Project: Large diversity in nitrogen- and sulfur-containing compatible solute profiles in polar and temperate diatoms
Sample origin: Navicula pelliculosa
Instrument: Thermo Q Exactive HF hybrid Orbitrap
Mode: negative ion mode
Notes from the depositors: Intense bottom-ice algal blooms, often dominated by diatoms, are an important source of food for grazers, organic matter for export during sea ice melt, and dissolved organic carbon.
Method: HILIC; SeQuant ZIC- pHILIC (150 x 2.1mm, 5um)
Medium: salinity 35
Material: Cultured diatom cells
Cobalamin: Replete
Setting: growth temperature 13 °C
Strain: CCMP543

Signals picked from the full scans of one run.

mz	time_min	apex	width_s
213.013	5.57	1.9e5	30
129.091	5.57	1.1e5	8
60.869	5.59	5.3e5	42
227.960	5.60	1.9e5	24
114.935	5.62	5.8e5	7
150.016	5.62	4.5e5	37
71.013	5.65	2.1e5	29
91.039	5.68	5.8e5	17
227.467	5.68	1.7e5	13
214.080	5.74	1.8e5	22
61.003	5.76	2.5e5	20
121.028	5.76	1.6e5	32
231.941	5.77	1.3e5	9
119.034	5.77	9.4e4	9
115.075	5.79	1.9e5	20
120.056	5.80	5.3e5	4
61.027	5.80	2.9e5	7
171.067	5.80	2.5e5	11
64.000	5.80	1.6e5	15
252.884	5.80	1.6e5	10
209.959	5.80	1.5e5	12
254.882	5.80	1.3e5	12
229.943	5.80	1.1e5	13
68.013	5.83	2.6e5	8
136.051	5.83	2.0e5	7
95.024	5.83	1.7e5	4
304.681	5.85	9.5e4	9
227.464	5.87	2.1e5	58
324.987	5.90	4.9e5	26
60.869	5.91	4.9e5	4
61.005	5.91	2.6e5	11
60.978	5.91	2.2e5	46
65.013	5.93	5.2e5	5
105.045	5.93	3.6e5	7
214.080	5.93	2.4e5	24
96.008	5.93	1.3e5	4
107.024	5.93	1.2e5	4
224.763	5.94	2.5e5	25
60.974	5.94	1.9e5	29
115.039	5.94	1.2e5	6
